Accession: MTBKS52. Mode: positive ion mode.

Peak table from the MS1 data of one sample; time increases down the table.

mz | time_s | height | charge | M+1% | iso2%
679.706 | 1034 | 1.7e1 | - | - | -
236.982 | 1034 | 1.2e1 | - | - | -
784.796 | 1034 | 9.1e0 | - | - | -
520.491 | 1035 | 2.4e1 | - | - | -
675.660 | 1035 | 2.3e1 | - | - | -
519.466 | 1035 | 2.0e1 | - | - | -
488.377 | 1035 | 1.7e1 | - | - | -
473.355 | 1035 | 1.2e1 | - | - | -
688.671 | 1035 | 4.1e1 | - | - | -
615.569 | 1035 | 3.8e1 | - | - | -
111.024 | 1035 | 1.9e1 | - | - | -
105.954 | 1035 | 1.2e1 | - | - | -
595.594 | 1036 | 3.6e1 | - | - | -
690.695 | 1036 | 3.2e1 | - | - | -
525.530 | 1036 | 2.2e1 | - | - | -
510.509 | 1037 | 3.4e1 | - | - | -
574.547 | 1037 | 3.3e1 | - | - | -
676.682 | 1037 | 3.3e1 | - | - | -
567.580 | 1037 | 3.2e1 | - | - | -
563.540 | 1037 | 3.2e1 | - | - | -
482.456 | 1037 | 2.1e1 | - | - | -
643.593 | 1037 | 2.0e1 | - | - | -
559.499 | 1037 | 1.9e1 | - | - | -
638.653 | 1037 | 4.6e1 | - | - | -
660.643 | 1037 | 4.3e1 | - | - | -
182.193 | 1037 | 4.0e1 | - | - | -
542.470 | 1037 | 9.3e0 | - | - | -
399.315 | 1038 | 3.6e1 | - | - | -
654.606 | 1038 | 2.9e1 | - | - | -
508.485 | 1038 | 2.9e1 | - | - | -
694.727 | 1038 | 1.8e1 | - | - | -
479.436 | 1038 | 1.4e1 | - | - | -
672.637 | 1038 | 3.5e1 | - | - | -
644.613 | 1038 | 3.5e1 | - | - | -
546.506 | 1038 | 3.0e1 | - | - | -
547.492 | 1038 | 2.2e1 | - | - | -
544.481 | 1038 | 2.0e1 | - | - | -
609.508 | 1038 | 1.5e1 | - | - | -
443.339 | 1039 | 3.6e1 | - | - | -
536.518 | 1039 | 3.5e1 | - | - | -
635.618 | 1039 | 3.1e1 | - | - | -
663.657 | 1039 | 2.7e1 | - | - | -
526.429 | 1039 | 1.8e1 | - | - | -
513.526 | 1039 | 1.3e1 | - | - | -
692.716 | 1039 | 3.2e1 | - | - | -
495.476 | 1039 | 1.4e1 | - | - | -
524.527 | 1040 | 3.0e1 | - | - | -
601.551 | 1040 | 2.7e1 | - | - | -
589.537 | 1040 | 2.4e1 | - | - | -
619.446 | 1040 | 1.9e1 | - | - | -
574.532 | 1040 | 3.4e1 | - | - | -
512.514 | 1040 | 3.0e1 | - | - | -
531.391 | 1040 | 2.7e1 | - | - | -
573.507 | 1040 | 2.7e1 | - | - | -
642.612 | 1040 | 2.6e1 | - | - | -
215.132 | 1040 | 1.9e1 | - | - | -
490.439 | 1040 | 1.8e1 | - | - | -
670.648 | 1040 | 1.8e1 | - | - | -
577.550 | 1041 | 4.0e1 | - | - | -
660.631 | 1041 | 3.9e1 | - | - | -
565.549 | 1041 | 3.7e1 | - | - | -
534.498 | 1041 | 3.6e1 | - | - | -
579.577 | 1041 | 3.2e1 | - | - | -
158.966 | 1041 | 3.0e1 | - | - | -
503.422 | 1041 | 1.3e1 | - | - | -
677.667 | 1041 | 3.1e1 | - | - | -
706.689 | 1041 | 3.0e1 | - | - | -
507.475 | 1041 | 1.7e1 | - | - | -
391.291 | 1041 | 1.7e1 | - | - | -
685.662 | 1041 | 1.7e1 | - | - | -
105.961 | 1041 | 1.4e1 | - | - | -
182.196 | 1042 | 4.0e1 | - | - | -
510.500 | 1042 | 3.5e1 | - | - | -
561.512 | 1042 | 3.3e1 | - | - | -
570.480 | 1042 | 2.7e1 | - | - | -
585.508 | 1042 | 2.3e1 | - | - | -
111.024 | 1042 | 9.9e0 | - | - | -
554.559 | 1042 | 4.5e1 | - | - | -
607.585 | 1042 | 4.1e1 | - | - | -
690.692 | 1042 | 3.4e1 | - | - | -
438.397 | 1042 | 1.8e1 | - | - | -
502.432 | 1042 | 7.1e0 | - | - | -
674.662 | 1043 | 4.4e1 | 1 | 62 | -
652.644 | 1043 | 4.2e1 | - | - | -
637.637 | 1043 | 3.4e1 | - | - | -
704.686 | 1043 | 2.8e1 | - | - | -
129.993 | 1043 | 2.6e1 | - | - | -
217.105 | 1043 | 2.3e1 | - | - | -
102.095 | 1043 | 2.3e1 | - | - | -
516.451 | 1043 | 1.1e1 | - | - | -
124.089 | 1043 | 9.0e0 | - | - | -
651.668 | 1043 | 3.1e1 | - | - | -
691.690 | 1043 | 2.5e1 | - | - | -
352.367 | 1043 | 2.4e1 | - | - | -
497.483 | 1043 | 2.1e1 | - | - | -
621.440 | 1043 | 1.6e1 | - | - | -
609.626 | 1044 | 3.6e1 | - | - | -
615.558 | 1044 | 3.0e1 | - | - | -
684.634 | 1044 | 2.6e1 | - | - | -
493.451 | 1044 | 1.0e1 | - | - | -
273.175 | 1044 | 4.2e1 | - | - | -
563.536 | 1044 | 3.6e1 | - | - | -
672.635 | 1044 | 3.5e1 | - | - | -
265.964 | 1044 | 3.2e1 | - | - | -
513.530 | 1044 | 2.3e1 | - | - | -
466.438 | 1044 | 1.5e1 | - | - | -
149.027 | 1044 | 8.1e0 | - | - | -
656.603 | 1045 | 3.0e1 | - | - | -
597.623 | 1045 | 2.7e1 | - | - | -
613.549 | 1045 | 2.3e1 | - | - | -
602.567 | 1045 | 4.2e1 | - | - | -
621.606 | 1045 | 4.1e1 | - | - | -
443.340 | 1045 | 2.5e1 | - | - | -
401.947 | 1045 | 1.5e1 | - | - | -
713.674 | 1045 | 1.4e1 | - | - | -
542.582 | 1045 | 1.4e1 | - | - | -
444.362 | 1045 | 1.1e1 | - | - | -
536.524 | 1046 | 4.4e1 | - | - | -
567.572 | 1046 | 3.9e1 | - | - | -
522.502 | 1046 | 3.9e1 | - | - | -
700.676 | 1046 | 3.8e1 | - | - | -
413.272 | 1046 | 2.5e1 | - | - | -
728.702 | 1046 | 1.5e1 | - | - | -
669.635 | 1046 | 1.4e1 | - | - | -
658.627 | 1046 | 4.2e1 | - | - | -
642.592 | 1046 | 3.8e1 | - | - | -
686.656 | 1046 | 3.7e1 | - | - | -
539.531 | 1046 | 2.9e1 | - | - | -
716.702 | 1046 | 2.5e1 | - | - | -
570.451 | 1046 | 1.7e1 | - | - | -
516.444 | 1046 | 1.1e1 | - | - | -
600.551 | 1047 | 2.9e1 | - | - | -
585.495 | 1047 | 1.7e1 | - | - | -
540.553 | 1047 | 4.4e1 | - | - | -
589.547 | 1047 | 3.0e1 | - | - | -
525.522 | 1047 | 2.6e1 | - | - | -
547.504 | 1047 | 2.5e1 | - | - | -
315.183 | 1047 | 9.6e0 | - | - | -
560.515 | 1048 | 3.8e1 | - | - | -
553.556 | 1048 | 3.7e1 | - | - | -
535.495 | 1048 | 2.3e1 | - | - | -
694.713 | 1048 | 2.0e1 | - | - | -
544.486 | 1048 | 1.6e1 | - | - | -
609.614 | 1048 | 4.3e1 | - | - | -
623.633 | 1048 | 3.8e1 | - | - | -
616.589 | 1048 | 3.6e1 | - | - | -
688.665 | 1048 | 3.4e1 | - | - | -
593.580 | 1048 | 3.1e1 | - | - | -
498.515 | 1048 | 1.7e1 | - | - | -
229.149 | 1048 | 1.7e1 | - | - | -
505.446 | 1048 | 1.2e1 | - | - | -
605.577 | 1049 | 4.1e1 | - | - | -
567.561 | 1049 | 4.1e1 | - | - | -
588.542 | 1049 | 3.7e1 | - | - | -
614.570 | 1049 | 2.7e1 | - | - | -
259.154 | 1049 | 1.5e1 | - | - | -
102.091 | 1049 | 1.4e1 | - | - | -
157.084 | 1049 | 1.0e1 | - | - | -
678.678 | 1049 | 4.2e1 | - | - | -
652.666 | 1049 | 4.0e1 | 1 | 46 | -
520.477 | 1049 | 2.7e1 | - | - | -
742.685 | 1049 | 1.8e1 | - | - | -
526.534 | 1050 | 3.7e1 | - | - | -
304.985 | 1050 | 1.9e1 | - | - | -
698.662 | 1050 | 1.7e1 | - | - | -
549.506 | 1050 | 3.7e1 | - | - | -
603.559 | 1050 | 3.2e1 | - | - | -
551.532 | 1050 | 3.2e1 | - | - | -
698.646 | 1050 | 2.7e1 | - | - | -
512.535 | 1050 | 2.3e1 | - | - | -
494.476 | 1050 | 2.0e1 | - | - | -
730.716 | 1050 | 2.0e1 | - | - | -
393.307 | 1050 | 1.1e1 | - | - | -
579.561 | 1051 | 4.1e1 | - | - | -
621.616 | 1051 | 3.9e1 | - | - | -
628.584 | 1051 | 3.8e1 | - | - | -
518.462 | 1051 | 1.6e1 | - | - | -
750.709 | 1051 | 1.5e1 | - | - | -
646.617 | 1051 | 4.6e1 | - | - | -
548.519 | 1051 | 4.5e1 | - | - | -
589.557 | 1051 | 3.7e1 | - | - | -
644.629 | 1051 | 3.2e1 | - | - | -
656.624 | 1051 | 3.0e1 | - | - | -
413.263 | 1051 | 2.6e1 | - | - | -
675.665 | 1051 | 2.4e1 | - | - | -
171.154 | 1051 | 1.4e1 | - | - | -
676.680 | 1052 | 4.2e1 | - | - | -
643.591 | 1052 | 2.2e1 | - | - | -
655.565 | 1052 | 1.4e1 | - | - | -
591.560 | 1052 | 3.5e1 | - | - | -
563.525 | 1052 | 3.3e1 | - | - | -
663.652 | 1052 | 2.6e1 | - | - | -
601.545 | 1052 | 2.2e1 | - | - | -
640.685 | 1052 | 2.0e1 | - | - | -
641.566 | 1052 | 1.7e1 | - | - | -
599.535 | 1052 | 1.6e1 | - | - | -
484.485 | 1052 | 1.4e1 | - | - | -
406.329 | 1052 | 1.2e1 | - | - | -
149.930 | 1052 | 9.6e0 | - | - | -
588.554 | 1053 | 4.2e1 | - | - | -
677.661 | 1053 | 2.9e1 | - | - | -
257.147 | 1053 | 9.6e0 | - | - | -
182.196 | 1053 | 4.6e1 | - | - | -
674.656 | 1053 | 4.5e1 | - | - | -
524.515 | 1053 | 3.9e1 | - | - | -
510.508 | 1053 | 2.9e1 | - | - | -
215.134 | 1053 | 2.3e1 | - | - | -
653.567 | 1053 | 1.6e1 | - | - | -
540.553 | 1054 | 3.7e1 | - | - | -
522.500 | 1054 | 3.4e1 | - | - | -
607.605 | 1054 | 3.3e1 | - | - | -
619.599 | 1054 | 3.0e1 | - | - | -
111.020 | 1054 | 1.0e1 | - | - | -
582.598 | 1054 | 4.7e1 | - | - | -
651.662 | 1054 | 2.9e1 | - | - | -
609.599 | 1055 | 4.3e1 | - | - | -
564.546 | 1055 | 4.1e1 | - | - | -
765.741 | 1055 | 1.1e1 | - | - | -
105.959 | 1056 | 4.7e1 | - | - | -
129.994 | 1056 | 3.2e1 | - | - | -
171.190 | 1056 | 3.0e1 | - | - | -
666.683 | 1056 | 2.8e1 | - | - | -
623.636 | 1056 | 2.4e1 | - | - | -
718.698 | 1056 | 2.3e1 | - | - | -
730.672 | 1056 | 2.1e1 | - | - | -
273.176 | 1056 | 4.5e1 | - | - | -
658.615 | 1056 | 3.5e1 | - | - | -
666.668 | 1056 | 3.2e1 | - | - | -
584.614 | 1056 | 3.0e1 | - | - | -
129.992 | 1056 | 2.8e1 | - | - | -
413.281 | 1056 | 2.5e1 | - | - | -
539.539 | 1056 | 2.3e1 | - | - | -
145.990 | 1056 | 2.2e1 | - | - | -
617.576 | 1056 | 2.0e1 | - | - | -
229.143 | 1056 | 1.7e1 | - | - | -
480.464 | 1056 | 1.4e1 | - | - | -
491.415 | 1056 | 1.1e1 | - | - | -
124.090 | 1056 | 1.0e1 | - | - | -
536.517 | 1057 | 3.7e1 | - | - | -
754.718 | 1057 | 8.1e0 | - | - | -
173.086 | 1057 | 8.1e0 | - | - | -
565.559 | 1057 | 2.8e1 | - | - | -
157.086 | 1057 | 1.1e1 | - | - | -
495.459 | 1057 | 6.8e0 | - | - | -
469.936 | 1058 | 4.5e1 | - | - | -
647.625 | 1058 | 2.9e1 | - | - | -
584.496 | 1058 | 2.4e1 | - | - | -
732.726 | 1058 | 2.2e1 | - | - | -
498.502 | 1058 | 1.8e1 | - | - | -
538.537 | 1058 | 4.5e1 | - | - | -
602.555 | 1058 | 4.2e1 | - | - | -
688.675 | 1058 | 4.1e1 | - | - | -
520.487 | 1058 | 3.0e1 | - | - | -
603.573 | 1058 | 2.7e1 | - | - | -
304.982 | 1058 | 1.9e1 | - | - | -
643.604 | 1058 | 1.8e1 | - | - | -
469.924 | 1059 | 3.6e1 | - | - | -
537.915 | 1059 | 2.6e1 | - | - | -
585.537 | 1059 | 1.9e1 | - | - | -
616.577 | 1059 | 4.5e1 | - | - | -
838.848 | 1059 | 3.9e1 | - | - | -
630.604 | 1059 | 3.5e1 | - | - | -
870.771 | 1059 | 2.3e1 | - | - | -
583.607 | 1059 | 2.3e1 | - | - | -
726.706 | 1059 | 2.2e1 | - | - | -
521.491 | 1059 | 2.2e1 | - | - | -
938.754 | 1059 | 2.0e1 | - | - | -
102.090 | 1059 | 1.9e1 | - | - | -
585.514 | 1059 | 1.8e1 | - | - | -
597.617 | 1059 | 1.6e1 | - | - | -
331.215 | 1059 | 1.3e1 | - | - | -
490.428 | 1059 | 1.0e1 | - | - | -
481.456 | 1059 | 8.2e0 | - | - | -
649.653 | 1060 | 3.1e1 | - | - | -
671.628 | 1060 | 1.9e1 | - | - | -
679.696 | 1060 | 1.8e1 | - | - | -
1006.769 | 1060 | 1.6e1 | - | - | -
528.541 | 1060 | 1.5e1 | - | - | -
841.798 | 1060 | 1.4e1 | - | - | -
673.897 | 1060 | 2.6e1 | - | - | -
613.538 | 1060 | 1.9e1 | - | - | -
702.861 | 1061 | 4.5e1 | - | - | -
644.609 | 1061 | 4.2e1 | - | - | -
589.551 | 1061 | 3.7e1 | - | - | -
593.590 | 1061 | 3.3e1 | - | - | -
401.945 | 1061 | 3.3e1 | - | - | -
531.431 | 1061 | 2.7e1 | - | - | -
545.496 | 1061 | 1.5e1 | - | - | -
1181.749 | 1061 | 1.0e1 | - | - | -
588.554 | 1061 | 3.8e1 | - | - | -
734.788 | 1061 | 2.8e1 | - | - | -
535.503 | 1061 | 2.7e1 | - | - | -
639.666 | 1061 | 2.6e1 | - | - | -
684.651 | 1061 | 2.3e1 | - | - | -
746.780 | 1061 | 1.8e1 | - | - | -
581.589 | 1062 | 3.6e1 | - | - | -
577.548 | 1062 | 3.3e1 | - | - | -
563.523 | 1062 | 3.2e1 | - | - | -
714.660 | 1062 | 2.6e1 | - | - | -
615.554 | 1062 | 2.2e1 | - | - | -
532.493 | 1062 | 1.7e1 | - | - | -
506.461 | 1062 | 1.5e1 | - | - | -
484.498 | 1062 | 1.4e1 | - | - | -
653.549 | 1062 | 1.1e1 | - | - | -
674.657 | 1062 | 4.2e1 | - | - | -
700.653 | 1062 | 2.9e1 | - | - | -
641.602 | 1062 | 2.6e1 | - | - | -
653.686 | 1062 | 2.2e1 | - | - | -
492.447 | 1062 | 1.8e1 | - | - | -
529.436 | 1062 | 1.1e1 | - | - | -
562.538 | 1063 | 4.7e1 | - | - | -
536.516 | 1063 | 3.8e1 | - | - | -
581.572 | 1063 | 3.8e1 | - | - | -
549.519 | 1063 | 3.0e1 | - | - | -
532.480 | 1063 | 2.7e1 | - | - | -
537.916 | 1063 | 2.6e1 | - | - | -
521.485 | 1063 | 2.3e1 | - | - | -
802.795 | 1063 | 2.1e1 | - | - | -
565.547 | 1063 | 4.2e1 | - | - | -
510.506 | 1063 | 3.9e1 | - | - | -
537.508 | 1063 | 2.9e1 | - | - | -
547.505 | 1063 | 2.5e1 | - | - | -
838.842 | 1063 | 2.3e1 | - | - | -
673.658 | 1063 | 2.0e1 | - | - | -
540.554 | 1064 | 4.4e1 | - | - | -
647.624 | 1064 | 3.7e1 | - | - | -
645.602 | 1064 | 2.9e1 | - | - | -
520.493 | 1064 | 2.7e1 | - | - | -
506.474 | 1064 | 1.9e1 | - | - | -
699.628 | 1064 | 1.8e1 | - | - | -
505.458 | 1064 | 1.5e1 | - | - | -
516.446 | 1064 | 1.4e1 | - | - | -
550.534 | 1064 | 4.7e1 | - | - | -
676.665 | 1064 | 4.3e1 | - | - | -
609.609 | 1064 | 3.9e1 | - | - | -
551.524 | 1064 | 3.3e1 | - | - | -
675.648 | 1064 | 3.2e1 | - | - | -
524.520 | 1064 | 3.2e1 | - | - | -
706.714 | 1064 | 2.9e1 | - | - | -
563.532 | 1064 | 2.7e1 | - | - | -
496.500 | 1064 | 1.9e1 | - | - | -
528.446 | 1064 | 1.6e1 | - | - | -
462.858 | 1064 | 1.2e1 | - | - | -
658.622 | 1065 | 4.6e1 | - | - | -
589.536 | 1065 | 3.3e1 | - | - | -
534.507 | 1065 | 2.6e1 | - | - | -
628.584 | 1066 | 3.7e1 | - | - | -
633.609 | 1066 | 3.0e1 | - | - | -
573.506 | 1066 | 2.7e1 | - | - | -
682.634 | 1066 | 1.9e1 | - | - | -
504.448 | 1066 | 1.6e1 | - | - | -
562.526 | 1066 | 4.4e1 | - | - | -
553.551 | 1066 | 3.5e1 | - | - | -
734.777 | 1066 | 2.9e1 | - | - | -
326.884 | 1066 | 2.4e1 | - | - | -
638.657 | 1067 | 4.6e1 | - | - | -
215.130 | 1067 | 2.2e1 | - | - | -
574.532 | 1067 | 3.3e1 | - | - | -
539.531 | 1067 | 2.5e1 | - | - | -
523.507 | 1067 | 2.4e1 | - | - | -
170.098 | 1067 | 1.2e1 | - | - | -
754.595 | 1069 | 1.9e1 | - | - | -
406.808 | 1069 | 4.7e1 | - | - | -
373.800 | 1069 | 4.4e1 | - | - | -
109.967 | 1069 | 3.4e1 | - | - | -
539.715 | 1069 | 3.3e1 | - | - | -
482.824 | 1069 | 3.3e1 | - | - | -
710.638 | 1069 | 1.4e1 | - | - | -
142.965 | 1070 | 4.7e1 | - | - | -
283.921 | 1070 | 3.4e1 | - | - | -
370.835 | 1070 | 3.3e1 | - | - | -
124.963 | 1070 | 2.7e1 | - | - | -
370.843 | 1072 | 3.6e1 | - | - | -
446.725 | 1072 | 2.2e1 | - | - | -
425.769 | 1073 | 3.9e1 | - | - | -
286.881 | 1073 | 2.5e1 | - | - | -
124.957 | 1073 | 1.6e1 | - | - | -
137.967 | 1073 | 1.6e1 | - | - | -
293.858 | 1073 | 4.1e1 | - | - | -
283.914 | 1073 | 2.5e1 | - | - | -
596.648 | 1073 | 8.1e0 | - | - | -
420.796 | 1074 | 4.4e1 | - | - | -
130.010 | 1074 | 1.4e1 | - | - | -
434.709 | 1074 | 9.7e0 | - | - | -
435.713 | 1074 | 1.3e1 | - | - | -
164.001 | 1075 | 2.6e1 | - | - | -
102.510 | 1075 | 1.5e1 | - | - | -
418.795 | 1075 | 1.5e1 | - | - | -
117.939 | 1075 | 1.1e1 | - | - | -
451.789 | 1075 | 1.5e1 | - | - | -
172.000 | 1076 | 4.3e1 | - | - | -
304.894 | 1076 | 4.1e1 | - | - | -
109.024 | 1076 | 2.0e1 | - | - | -
138.994 | 1076 | 2.0e1 | - | - | -
180.995 | 1076 | 1.8e1 | - | - | -
109.523 | 1076 | 8.1e0 | - | - | -
110.524 | 1076 | 3.9e1 | - | - | -
532.814 | 1076 | 6.1e0 | - | - | -
163.996 | 1077 | 2.1e1 | - | - | -
299.910 | 1077 | 4.1e1 | - | - | -
